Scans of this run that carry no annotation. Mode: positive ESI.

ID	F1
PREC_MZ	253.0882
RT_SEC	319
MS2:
59.063 = 41 / 116.968 = 66 / 134.979 = 6
195.037 = 100 / 253.090 = 11

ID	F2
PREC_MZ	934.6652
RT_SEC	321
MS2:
415.175 = 22 / 471.238 = 28 / 527.300 = 48
563.228 = 12 / 581.237 = 29 / 583.362 = 11
619.289 = 16 / 637.300 = 43 / 639.421 = 14
675.353 = 24 / 693.363 = 63 / 731.415 = 40
749.426 = 100 / 787.481 = 10 / 805.486 = 36
843.543 = 7 / 861.552 = 11 / 899.607 = 5

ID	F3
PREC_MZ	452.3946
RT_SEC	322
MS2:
89.061 = 20 / 89.068 = 3 / 109.101 = 3
177.091 = 7 / 239.137 = 16 / 239.151 = 60
435.293 = 17 / 435.343 = 28 / 435.363 = 39
435.376 = 57 / 452.399 = 100

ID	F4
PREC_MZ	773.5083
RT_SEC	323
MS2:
166.059 = 3 / 184.073 = 47 / 185.013 = 3
185.075 = 6 / 195.034 = 4 / 282.046 = 3
500.491 = 2 / 590.474 = 4 / 773.509 = 100

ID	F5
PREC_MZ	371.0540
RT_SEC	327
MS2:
59.063 = 19 / 116.967 = 31 / 129.056 = 5
134.981 = 7 / 162.946 = 19 / 180.958 = 4
195.036 = 79 / 232.982 = 5 / 262.252 = 5
263.264 = 4 / 268.261 = 13 / 268.949 = 8
310.999 = 11 / 329.011 = 20 / 353.051 = 9
361.752 = 16 / 362.254 = 4 / 371.053 = 100

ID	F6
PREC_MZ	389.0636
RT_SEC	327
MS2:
116.968 = 25 / 134.978 = 4 / 195.036 = 100
371.055 = 19 / 389.066 = 7

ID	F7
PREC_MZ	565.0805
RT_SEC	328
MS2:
195.036 = 22 / 310.996 = 4 / 329.008 = 11
353.044 = 4 / 371.054 = 100 / 565.088 = 10

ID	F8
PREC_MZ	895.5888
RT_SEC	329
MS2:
184.073 = 16 / 701.557 = 100 / 895.584 = 19

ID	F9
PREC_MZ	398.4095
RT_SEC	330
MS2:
59.063 = 100 / 340.358 = 13 / 398.412 = 36

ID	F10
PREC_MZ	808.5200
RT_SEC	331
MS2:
184.073 = 14 / 469.365 = 100 / 540.474 = 12
664.470 = 27 / 723.540 = 97 / 746.530 = 4

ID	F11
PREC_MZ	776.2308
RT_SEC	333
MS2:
184.074 = 13 / 223.065 = 6 / 266.999 = 4
281.052 = 15 / 297.083 = 5 / 299.064 = 2
341.023 = 12 / 355.068 = 36 / 371.103 = 39
389.118 = 2 / 415.040 = 3 / 429.088 = 19
445.120 = 21 / 503.106 = 15 / 519.138 = 6
593.448 = 2 / 741.200 = 12 / 776.229 = 100

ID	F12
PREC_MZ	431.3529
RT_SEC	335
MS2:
116.968 = 18 / 151.076 = 25 / 164.116 = 12
165.056 = 10 / 165.091 = 53 / 166.095 = 48
167.070 = 99 / 167.098 = 21 / 177.090 = 13
189.091 = 10 / 191.106 = 10 / 193.086 = 15
195.036 = 67 / 207.101 = 23 / 221.118 = 10
237.083 = 100 / 403.352 = 17 / 413.349 = 27

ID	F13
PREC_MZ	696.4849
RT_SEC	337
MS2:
119.087 = 11 / 133.065 = 6 / 411.311 = 5
513.494 = 6 / 581.545 = 8 / 679.456 = 100
696.482 = 47

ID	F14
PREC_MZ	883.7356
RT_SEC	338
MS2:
184.073 = 17 / 437.359 = 35 / 469.328 = 19
469.364 = 100 / 689.556 = 93 / 883.737 = 27

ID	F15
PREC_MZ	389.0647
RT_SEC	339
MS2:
116.968 = 26 / 195.036 = 100 / 371.055 = 19
389.066 = 6

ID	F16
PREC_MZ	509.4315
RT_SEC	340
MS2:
57.076 = 5 / 59.062 = 44 / 151.077 = 2
177.092 = 3 / 179.111 = 4 / 191.104 = 4
195.035 = 11 / 251.169 = 2 / 261.177 = 3
293.216 = 5 / 371.278 = 5 / 373.308 = 8
391.309 = 3 / 409.339 = 9 / 409.358 = 7
451.374 = 34 / 491.460 = 3 / 509.430 = 100

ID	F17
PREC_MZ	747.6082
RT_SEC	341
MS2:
184.073 = 51 / 465.335 = 3 / 689.558 = 70
747.598 = 100

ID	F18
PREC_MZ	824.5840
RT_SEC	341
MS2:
184.074 = 10 / 641.552 = 2 / 711.533 = 1
742.567 = 1 / 764.477 = 1 / 764.511 = 1
764.565 = 1 / 765.496 = 1 / 765.575 = 1
766.534 = 11 / 771.561 = 1 / 806.601 = 1
824.575 = 100

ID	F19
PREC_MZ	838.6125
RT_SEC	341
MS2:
184.074 = 11 / 578.527 = 8 / 753.525 = 5
780.547 = 100 / 838.614 = 19

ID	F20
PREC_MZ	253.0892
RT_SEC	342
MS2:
59.063 = 44 / 116.968 = 62 / 134.979 = 6
195.037 = 100 / 253.092 = 10

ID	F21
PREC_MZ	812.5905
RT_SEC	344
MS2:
184.073 = 16 / 754.538 = 100 / 812.597 = 52

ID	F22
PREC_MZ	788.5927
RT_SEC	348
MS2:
184.073 = 18 / 730.535 = 100 / 788.587 = 51

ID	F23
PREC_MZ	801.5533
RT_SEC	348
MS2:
184.072 = 48 / 185.077 = 7 / 219.174 = 100
743.547 = 11 / 781.541 = 4 / 784.520 = 12

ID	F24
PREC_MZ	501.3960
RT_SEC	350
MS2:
117.035 = 19 / 195.039 = 4 / 199.117 = 8
217.129 = 6 / 341.302 = 38 / 396.999 = 11
397.034 = 5 / 483.385 = 100 / 501.403 = 13

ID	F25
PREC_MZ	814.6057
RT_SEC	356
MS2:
184.073 = 13 / 756.553 = 100 / 814.606 = 16

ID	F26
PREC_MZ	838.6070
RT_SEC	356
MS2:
184.074 = 12 / 780.552 = 100 / 838.606 = 14

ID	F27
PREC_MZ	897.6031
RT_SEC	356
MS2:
184.074 = 18 / 703.576 = 100 / 897.603 = 19

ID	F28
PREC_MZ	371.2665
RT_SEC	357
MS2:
81.071 = 2 / 86.099 = 2 / 104.108 = 2
116.970 = 5 / 118.922 = 6 / 136.930 = 2
162.946 = 31 / 180.956 = 5 / 184.073 = 2
195.037 = 9 / 222.019 = 3 / 239.143 = 5
240.043 = 3 / 264.272 = 23 / 268.263 = 3
354.384 = 2 / 362.261 = 39 / 371.266 = 100

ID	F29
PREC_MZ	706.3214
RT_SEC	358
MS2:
184.074 = 100 / 185.077 = 43 / 186.078 = 35
688.578 = 4

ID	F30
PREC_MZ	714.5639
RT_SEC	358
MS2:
184.074 = 38 / 542.491 = 22 / 573.489 = 7
666.484 = 35 / 703.571 = 100 / 714.558 = 18

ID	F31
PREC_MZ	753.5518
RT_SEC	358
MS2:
184.073 = 75 / 185.074 = 5 / 542.492 = 33
543.503 = 8 / 619.475 = 27 / 620.478 = 17
666.485 = 49 / 667.480 = 18 / 694.456 = 8
703.575 = 58 / 704.578 = 50 / 725.556 = 100
726.556 = 76 / 726.598 = 8 / 727.567 = 6
743.464 = 18 / 744.464 = 13 / 744.496 = 8

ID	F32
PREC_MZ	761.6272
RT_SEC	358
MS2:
184.074 = 30 / 703.574 = 100 / 761.628 = 14

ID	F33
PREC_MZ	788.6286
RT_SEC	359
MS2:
184.074 = 21 / 603.531 = 3 / 647.504 = 3
730.538 = 10 / 770.613 = 1 / 780.556 = 2
788.625 = 100

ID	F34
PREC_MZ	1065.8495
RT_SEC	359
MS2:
184.074 = 14 / 542.494 = 4 / 666.483 = 13
703.575 = 100 / 725.557 = 71 / 1065.847 = 26

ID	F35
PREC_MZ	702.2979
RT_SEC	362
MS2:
184.073 = 100 / 185.076 = 12 / 355.067 = 8
371.100 = 6

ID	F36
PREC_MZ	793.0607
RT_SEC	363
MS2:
184.074 = 100 / 370.355 = 9 / 603.530 = 8
619.473 = 8 / 621.488 = 6 / 745.477 = 10
746.479 = 7 / 756.553 = 8 / 757.554 = 8
778.531 = 11 / 779.541 = 11 / 780.551 = 41
781.554 = 37 / 782.569 = 66 / 783.571 = 59
784.576 = 29 / 785.585 = 15 / 793.050 = 18

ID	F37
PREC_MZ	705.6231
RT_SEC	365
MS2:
184.074 = 100 / 185.077 = 35 / 186.078 = 15
687.574 = 4

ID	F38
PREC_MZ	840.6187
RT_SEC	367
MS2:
184.074 = 11 / 782.569 = 100 / 840.620 = 20

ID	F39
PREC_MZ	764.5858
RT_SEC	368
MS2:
184.074 = 28 / 623.501 = 43 / 706.539 = 100

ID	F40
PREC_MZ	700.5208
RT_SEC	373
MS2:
119.087 = 14 / 120.089 = 7 / 264.269 = 16
502.498 = 4 / 520.509 = 18 / 682.559 = 39
683.478 = 100

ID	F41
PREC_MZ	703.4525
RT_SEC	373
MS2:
184.074 = 100 / 685.564 = 4 / 703.450 = 39

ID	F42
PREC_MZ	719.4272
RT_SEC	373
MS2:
184.073 = 82 / 185.079 = 23 / 186.076 = 8
557.533 = 9 / 701.587 = 6 / 719.429 = 100

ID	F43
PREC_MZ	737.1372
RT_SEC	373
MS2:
86.099 = 7 / 184.073 = 100 / 185.077 = 35
186.082 = 25 / 387.279 = 7

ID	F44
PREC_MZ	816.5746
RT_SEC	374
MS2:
184.074 = 32 / 185.077 = 4 / 758.565 = 8
806.566 = 52 / 807.572 = 100 / 808.575 = 94
809.578 = 38 / 816.581 = 46

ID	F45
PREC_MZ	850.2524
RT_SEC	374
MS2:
184.074 = 7 / 223.066 = 3 / 267.001 = 4
281.053 = 10 / 297.084 = 5 / 299.064 = 3
341.020 = 9 / 355.070 = 41 / 371.101 = 34
429.089 = 16 / 445.120 = 21 / 503.106 = 8
519.131 = 2 / 577.132 = 6 / 792.572 = 3
806.564 = 5 / 815.218 = 13 / 850.249 = 100

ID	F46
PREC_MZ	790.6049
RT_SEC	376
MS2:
184.075 = 25 / 732.554 = 100

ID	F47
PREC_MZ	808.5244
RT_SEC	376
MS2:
125.001 = 6 / 184.074 = 100 / 185.077 = 48
186.079 = 21 / 805.983 = 12

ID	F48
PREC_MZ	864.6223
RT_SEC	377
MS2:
184.075 = 11 / 806.569 = 100 / 864.621 = 12

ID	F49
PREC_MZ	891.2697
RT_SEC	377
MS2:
184.074 = 16 / 806.568 = 12 / 832.585 = 27
833.589 = 100 / 891.276 = 14

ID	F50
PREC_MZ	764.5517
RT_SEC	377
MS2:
184.074 = 23 / 579.534 = 64 / 623.502 = 92
764.545 = 100

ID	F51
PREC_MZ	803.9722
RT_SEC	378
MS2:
184.073 = 51 / 185.077 = 6 / 621.481 = 6
745.479 = 6 / 782.568 = 90 / 783.570 = 100
784.574 = 34

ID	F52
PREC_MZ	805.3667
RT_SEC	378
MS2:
146.980 = 6 / 184.073 = 46 / 185.077 = 5
600.503 = 8 / 621.483 = 23 / 622.487 = 89
645.487 = 6 / 745.475 = 19 / 746.478 = 100
769.475 = 7 / 782.568 = 66 / 783.568 = 33
784.577 = 37 / 785.572 = 20 / 786.575 = 6

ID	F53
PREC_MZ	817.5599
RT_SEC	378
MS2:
184.073 = 20 / 758.572 = 8 / 759.572 = 100
783.575 = 4 / 806.571 = 7

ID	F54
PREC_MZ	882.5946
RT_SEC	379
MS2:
184.074 = 8 / 605.551 = 100 / 782.573 = 8
783.570 = 25 / 865.581 = 14 / 882.587 = 83

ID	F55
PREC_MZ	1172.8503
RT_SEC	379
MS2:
184.074 = 10 / 758.568 = 25 / 759.572 = 8
780.550 = 24 / 781.557 = 12 / 782.567 = 100
783.573 = 20 / 804.549 = 47 / 805.553 = 23
806.569 = 12 / 1172.842 = 27

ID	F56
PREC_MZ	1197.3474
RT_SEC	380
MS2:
184.072 = 12 / 780.551 = 8 / 782.568 = 81
783.573 = 32 / 796.586 = 4 / 804.551 = 27
805.556 = 19 / 806.567 = 100 / 807.570 = 14
828.553 = 19 / 829.545 = 15 / 830.562 = 9
832.566 = 4 / 854.569 = 6 / 1197.341 = 31

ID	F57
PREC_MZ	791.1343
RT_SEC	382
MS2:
184.073 = 23 / 758.569 = 29 / 782.569 = 100
783.570 = 11

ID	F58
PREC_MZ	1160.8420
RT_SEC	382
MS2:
184.073 = 16 / 721.472 = 7 / 758.568 = 100
759.573 = 34 / 760.578 = 5 / 780.549 = 87
781.554 = 40 / 782.566 = 79 / 783.571 = 16
804.549 = 46 / 805.547 = 22 / 806.567 = 10
1160.837 = 46

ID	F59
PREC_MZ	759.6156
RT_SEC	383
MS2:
86.098 = 5 / 125.000 = 11 / 184.073 = 100
184.963 = 5 / 185.076 = 40 / 497.342 = 6
757.138 = 24

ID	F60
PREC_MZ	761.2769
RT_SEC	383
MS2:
184.074 = 100 / 185.076 = 40 / 186.078 = 25

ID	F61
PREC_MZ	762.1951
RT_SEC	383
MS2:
125.000 = 5 / 184.073 = 100 / 185.077 = 42
186.078 = 38 / 187.081 = 6

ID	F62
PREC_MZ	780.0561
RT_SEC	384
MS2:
184.074 = 54 / 185.077 = 8 / 597.485 = 12
721.478 = 18 / 758.569 = 67 / 759.571 = 100
760.575 = 49

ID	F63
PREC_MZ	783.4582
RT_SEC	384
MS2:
125.000 = 7 / 184.074 = 100 / 185.077 = 42
781.059 = 13

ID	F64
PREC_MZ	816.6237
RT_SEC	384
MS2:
184.074 = 14 / 758.569 = 100 / 816.621 = 14

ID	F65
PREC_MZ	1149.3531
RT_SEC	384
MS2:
184.074 = 9 / 758.568 = 100 / 759.572 = 15
780.550 = 12 / 781.553 = 11 / 782.568 = 51
783.575 = 4 / 1149.344 = 6

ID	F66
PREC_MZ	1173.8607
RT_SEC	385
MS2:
184.074 = 19 / 721.456 = 4 / 758.570 = 85
759.570 = 38 / 760.566 = 6 / 780.552 = 40
781.556 = 25 / 782.567 = 100 / 783.573 = 41
804.557 = 8 / 805.558 = 5 / 806.568 = 47
807.569 = 22 / 808.587 = 26 / 809.592 = 10
830.571 = 23 / 831.583 = 8 / 1173.847 = 30

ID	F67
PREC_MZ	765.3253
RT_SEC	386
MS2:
184.074 = 7 / 579.536 = 7 / 580.538 = 42
623.503 = 9 / 624.507 = 100

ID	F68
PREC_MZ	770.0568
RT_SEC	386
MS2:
184.073 = 40 / 575.504 = 4 / 580.535 = 26
581.543 = 9 / 597.483 = 12 / 598.491 = 9
721.480 = 16 / 722.485 = 11 / 758.568 = 100
759.571 = 85 / 760.577 = 6 / 770.061 = 12

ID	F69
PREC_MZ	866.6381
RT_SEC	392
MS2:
184.073 = 10 / 808.584 = 100 / 866.636 = 18

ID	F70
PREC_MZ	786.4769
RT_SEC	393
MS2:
184.075 = 100 / 185.078 = 45 / 186.079 = 18
784.065 = 8

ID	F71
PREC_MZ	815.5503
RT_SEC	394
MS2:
184.075 = 100 / 185.078 = 16 / 502.332 = 9
504.348 = 18 / 630.553 = 29 / 632.509 = 11
674.425 = 16 / 755.493 = 7 / 756.503 = 29
757.556 = 28 / 758.568 = 7 / 784.587 = 12
786.577 = 10 / 806.554 = 13 / 806.602 = 9
807.576 = 14 / 808.594 = 11 / 809.588 = 7

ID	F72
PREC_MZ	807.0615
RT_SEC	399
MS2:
146.982 = 6 / 184.074 = 100 / 185.077 = 5
601.520 = 10 / 602.523 = 5 / 623.499 = 45
624.505 = 18 / 747.494 = 55 / 748.498 = 25
784.586 = 13 / 785.593 = 18 / 786.596 = 15
787.588 = 5 / 807.062 = 10

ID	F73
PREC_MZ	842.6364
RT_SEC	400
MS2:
184.074 = 11 / 784.585 = 100 / 842.639 = 14

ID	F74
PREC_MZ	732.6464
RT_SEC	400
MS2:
125.000 = 4 / 184.073 = 100 / 185.077 = 34
714.599 = 9 / 730.259 = 5

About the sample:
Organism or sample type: Homo sapiens
Study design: Fasted plasma from bipolar disorder patients and healthy controls was profiled by lipidomics after a 7-day diet journaling period. The aim is to find differences in lipid concentrations between bipolar and control subjects while correcting for diet, age, gender and medication.
Material: fasted plasma
Clinical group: bipolar disorder
Method: positive mode QTOF
Data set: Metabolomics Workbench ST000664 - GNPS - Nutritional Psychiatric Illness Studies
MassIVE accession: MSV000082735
